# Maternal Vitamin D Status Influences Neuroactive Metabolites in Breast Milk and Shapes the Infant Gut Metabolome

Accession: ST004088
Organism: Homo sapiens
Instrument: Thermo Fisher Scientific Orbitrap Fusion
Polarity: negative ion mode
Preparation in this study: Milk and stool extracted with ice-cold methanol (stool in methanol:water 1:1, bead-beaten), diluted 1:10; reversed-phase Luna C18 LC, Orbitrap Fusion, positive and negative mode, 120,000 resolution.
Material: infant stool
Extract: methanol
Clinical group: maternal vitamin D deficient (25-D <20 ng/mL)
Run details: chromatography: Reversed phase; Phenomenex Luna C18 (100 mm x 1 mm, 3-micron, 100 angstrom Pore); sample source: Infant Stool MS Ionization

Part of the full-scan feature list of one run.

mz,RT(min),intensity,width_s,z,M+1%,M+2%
129.0557,36.78,7.2e4,10,-,-,-
112.9855,36.78,8.1e4,5,-,-,-
420.8409,36.79,2.9e4,88,-,-,-
117.0192,36.82,8.4e4,4,-,-,-
145.0506,36.83,4.5e4,5,-,-,-
197.8079,36.85,6.2e4,8,-,-,-
169.9927,36.85,3.3e4,172,-,-,-
192.9288,36.85,2.1e4,11,-,-,-
145.0506,36.87,4.7e4,4,-,-,-
112.9855,36.89,7.9e4,6,-,-,-
289.9367,36.90,2.5e4,118,-,-,-
202.0715,36.90,1.7e4,8,-,-,-
174.9561,36.92,5.8e4,6,-,-,-
117.0192,36.92,8.9e4,12,-,-,-
145.0506,36.92,4.3e4,2,-,-,-
129.0557,36.96,6.6e4,7,-,-,-
129.0556,37.00,6.1e4,2,-,-,-
197.8079,37.01,7.1e4,6,-,-,-
174.9561,37.04,5.4e4,24,-,-,-
145.0506,37.04,4.7e4,13,-,-,-
101.9408,37.08,2.5e4,7,-,-,-
144.0666,37.09,9.5e4,9,-,-,-
117.0192,37.09,9.1e4,2,-,-,-
125.8731,37.11,3.1e4,44,-,-,-
144.9918,37.11,2.6e4,183,-,-,-
197.8080,37.11,1.2e5,6,-,-,-
207.8367,37.12,9.2e4,21,-,-,-
112.9855,37.13,8.3e4,11,-,-,-
159.0663,37.13,2.4e4,170,-,-,-
127.8702,37.13,2.3e4,41,-,-,-
117.0192,37.15,8.8e4,7,-,-,-
145.0506,37.18,5.2e4,7,-,-,-
121.0294,37.19,3.0e4,76,-,-,-
112.9855,37.20,7.6e4,2,-,-,-
202.0715,37.21,1.7e4,3,-,-,-
112.9855,37.22,6.7e4,4,-,-,-
297.8270,37.25,3.6e4,89,-,-,-
125.8731,37.25,5.0e4,2,-,-,-
159.0856,37.26,1.9e4,91,-,-,-
112.9855,37.27,7.1e4,2,-,-,-
127.8702,37.27,3.5e4,12,-,-,-
314.7355,37.27,2.3e4,8,-,-,-
144.0666,37.28,9.3e4,5,-,-,-
217.8655,37.28,8.7e4,53,-,-,-
209.8338,37.28,6.6e4,10,-,-,-
162.8391,37.28,6.4e4,9,-,-,-
342.8244,37.28,5.4e4,55,-,-,-
201.8021,37.28,4.0e4,7,-,-,-
157.8630,37.28,2.4e4,19,-,-,-
332.7959,37.28,2.3e4,9,-,-,-
193.8156,37.28,1.9e4,8,-,-,-
312.7384,37.28,1.8e4,9,-,-,-
160.8420,37.29,6.1e4,9,-,-,-
145.0506,37.29,4.5e4,2,-,-,-
135.9019,37.29,4.3e4,25,-,-,-
161.8499,37.29,2.1e4,9,-,-,-
344.8214,37.29,1.9e4,41,-,-,-
164.8361,37.30,1.9e4,10,-,-,-
163.8469,37.30,1.7e4,10,-,-,-
125.8731,37.33,4.6e4,4,-,-,-
112.9855,37.34,7.5e4,5,-,-,-
117.0192,37.35,8.3e4,24,-,-,-
187.8610,37.38,1.9e4,14,-,-,-
144.0666,37.39,9.3e4,4,-,-,-
145.0506,37.39,4.8e4,7,-,-,-
125.8732,37.40,2.3e4,4,-,-,-
112.9855,37.41,8.1e4,6,-,-,-
145.0506,37.44,4.4e4,2,-,-,-
146.9386,37.46,8.0e4,13,-,-,-
145.0506,37.47,4.6e4,2,-,-,-
144.0666,37.48,9.0e4,6,-,-,-
145.0506,37.53,4.1e4,3,-,-,-
121.0294,37.53,2.7e4,10,-,-,-
369.8434,37.56,4.4e4,12,-,-,-
245.8948,37.56,3.2e4,5,-,-,-
207.9186,37.56,3.0e4,12,-,-,-
214.8800,37.56,5.8e4,10,-,-,-
115.0036,37.56,3.4e4,7,-,-,-
324.8458,37.56,3.1e4,12,-,-,-
269.9065,37.56,3.0e4,8,-,-,-
276.8678,37.56,2.9e4,4,-,-,-
224.9088,37.56,2.5e4,11,-,-,-
259.8777,37.56,2.3e4,8,-,-,-
145.0506,37.57,4.4e4,7,-,-,-
242.8875,37.57,2.0e4,19,-,-,-
216.8770,37.57,2.0e4,9,-,-,-
144.0666,37.58,8.8e4,3,-,-,-
115.0036,37.61,5.1e4,3,-,-,-
115.0036,37.63,4.7e4,2,-,-,-
146.9386,37.66,8.7e4,14,-,-,-
129.0557,37.68,8.0e4,46,-,-,-
117.0192,37.70,8.3e4,47,-,-,-
145.0506,37.70,4.5e4,2,-,-,-
202.0715,37.70,1.8e4,4,-,-,-
112.9855,37.74,7.8e4,18,-,-,-
131.0349,37.74,2.8e4,233,-,-,-
192.9288,37.77,1.8e4,9,-,-,-
135.9709,37.79,3.5e4,12,-,-,-
145.0506,37.81,4.4e4,7,-,-,-
144.0666,37.82,9.2e4,3,-,-,-
174.9561,37.82,5.0e4,31,-,-,-
145.0506,37.85,4.4e4,5,-,-,-
121.0294,37.85,2.9e4,20,-,-,-
192.9288,37.85,2.0e4,58,-,-,-
112.9855,37.85,7.5e4,8,-,-,-
144.0666,37.86,9.0e4,16,-,-,-
146.9386,37.93,8.9e4,31,1,3,-
121.0294,37.96,3.0e4,6,-,-,-
207.9311,38.00,1.2e5,4,-,-,-
145.0506,38.02,4.7e4,3,-,-,-
161.0456,38.02,1.8e4,194,-,-,-
207.9311,38.05,1.2e5,4,-,-,-
174.9561,38.05,5.1e4,18,-,-,-
121.0294,38.07,2.8e4,5,-,-,-
135.9709,38.08,5.0e4,18,-,-,-
145.0505,38.08,4.4e4,2,-,-,-
112.9855,38.12,7.8e4,15,-,-,-
135.9709,38.12,7.2e4,3,-,-,-
121.0294,38.12,3.1e4,5,-,-,-
135.9709,38.16,8.8e4,1,-,-,-
143.0349,38.16,1.7e4,216,-,-,-
131.0713,38.19,2.6e4,100,-,-,-
207.9311,38.21,1.1e5,5,-,-,-
121.0294,38.22,3.7e4,4,-,-,-
145.0506,38.24,4.2e4,2,-,-,-
207.9311,38.27,1.0e5,5,1,5,-
144.0666,38.28,8.4e4,5,-,-,-
121.0294,38.28,3.0e4,10,-,-,-
145.0506,38.29,4.8e4,4,-,-,-
144.0666,38.33,8.7e4,2,-,-,-
129.0557,38.34,8.2e4,36,-,-,-
145.0506,38.34,4.5e4,4,-,-,-
207.9312,38.35,1.1e5,4,-,-,-
202.0715,38.35,1.7e4,4,-,-,-
146.9386,38.38,8.9e4,10,-,-,-
116.9284,38.39,1.3e5,7,-,-,-
205.8396,38.39,2.0e4,3,-,-,-
207.8367,38.39,2.0e4,3,-,-,-
197.8080,38.39,1.7e4,2,-,-,-
145.0506,38.39,4.5e4,3,-,-,-
144.0666,38.42,8.9e4,6,-,-,-
117.0192,38.42,8.2e4,22,-,-,-
135.9710,38.42,3.8e4,4,-,-,-
121.0294,38.42,3.2e4,4,-,-,-
202.0843,38.42,1.7e4,11,-,-,-
129.0557,38.44,8.1e4,6,-,-,-
145.0506,38.45,4.5e4,9,-,-,-
207.9312,38.46,1.1e5,13,-,-,-
121.0294,38.50,3.6e4,7,-,-,-
144.9918,38.50,2.5e4,10,-,-,-
112.9855,38.51,8.2e4,23,-,-,-
144.0666,38.52,8.7e4,5,-,-,-
145.9308,38.54,1.3e5,4,-,-,-
106.0410,38.54,1.7e4,117,-,-,-
112.9855,38.55,8.4e4,2,-,-,-
145.9309,38.56,1.3e5,2,-,-,-
129.0557,38.59,8.4e4,7,-,-,-
144.0666,38.60,8.5e4,3,-,-,-
116.9285,38.61,1.1e5,4,-,-,-
207.9311,38.61,9.6e4,2,-,-,-
115.0400,38.61,2.0e4,150,-,-,-
202.0713,38.61,1.7e4,9,-,-,-
144.0666,38.64,7.8e4,3,-,-,-
116.9284,38.65,1.2e5,4,-,-,-
146.9386,38.66,8.8e4,29,-,-,-
121.0294,38.66,2.9e4,5,-,-,-
116.9285,38.68,1.2e5,6,-,-,-
207.9311,38.68,1.0e5,9,-,-,-
145.9308,38.73,1.2e5,4,-,-,-
144.0666,38.73,7.5e4,3,-,-,-
112.9855,38.75,1.2e5,23,1,3,-
144.0666,38.75,8.5e4,8,-,-,-
202.0715,38.75,1.8e4,9,-,-,-
145.9308,38.78,1.1e5,2,-,-,-
121.0294,38.78,3.2e4,5,-,-,-
192.9288,38.79,1.7e4,5,-,-,-
116.9284,38.80,1.2e5,8,-,-,-
145.9307,38.82,1.2e5,4,-,-,-
145.0506,38.82,4.3e4,6,-,-,-
207.9311,38.83,1.0e5,11,-,-,-
129.0557,38.83,8.5e4,20,-,-,-
121.0294,38.85,3.3e4,6,-,-,-
145.0506,38.88,4.4e4,6,-,-,-
174.9561,38.89,5.7e4,53,-,-,-
117.0192,38.89,7.7e4,16,-,-,-
144.0666,38.91,7.9e4,3,-,-,-
116.9284,38.92,1.2e5,4,-,-,-
145.9307,38.94,1.1e5,3,-,-,-
144.0666,38.94,8.1e4,2,-,-,-
145.0506,38.96,4.2e4,5,-,-,-
207.9311,38.98,1.0e5,3,-,-,-
145.9307,38.99,1.2e5,4,-,-,-
146.9386,39.00,7.5e4,2,-,-,-
144.0666,39.00,7.9e4,4,-,-,-
146.9385,39.02,8.9e4,2,-,-,-
202.0709,39.05,1.7e4,3,-,-,-
117.0192,39.06,7.3e4,12,-,-,-
116.9285,39.07,1.2e5,7,-,-,-
145.0506,39.08,4.4e4,4,-,-,-
202.0712,39.09,1.6e4,4,-,-,-
121.0294,39.11,3.5e4,10,-,-,-
202.0716,39.15,1.9e4,15,-,-,-
116.9284,39.16,1.2e5,8,-,-,-
145.0506,39.17,4.5e4,5,-,-,-
112.9855,39.19,7.0e4,16,-,-,-
121.0294,39.22,3.4e4,3,-,-,-
145.9307,39.23,1.2e5,8,-,-,-
144.0666,39.23,8.4e4,9,-,-,-
116.9285,39.25,1.2e5,3,-,-,-
145.0506,39.26,4.4e4,6,-,-,-
144.0666,39.30,8.1e4,8,-,-,-
112.9855,39.33,6.5e4,5,-,-,-
207.9312,39.36,9.9e4,9,-,-,-
115.0400,39.37,1.8e4,10,-,-,-
129.0557,39.39,8.4e4,5,-,-,-
121.0294,39.39,3.3e4,9,-,-,-
145.0506,39.45,4.3e4,8,-,-,-
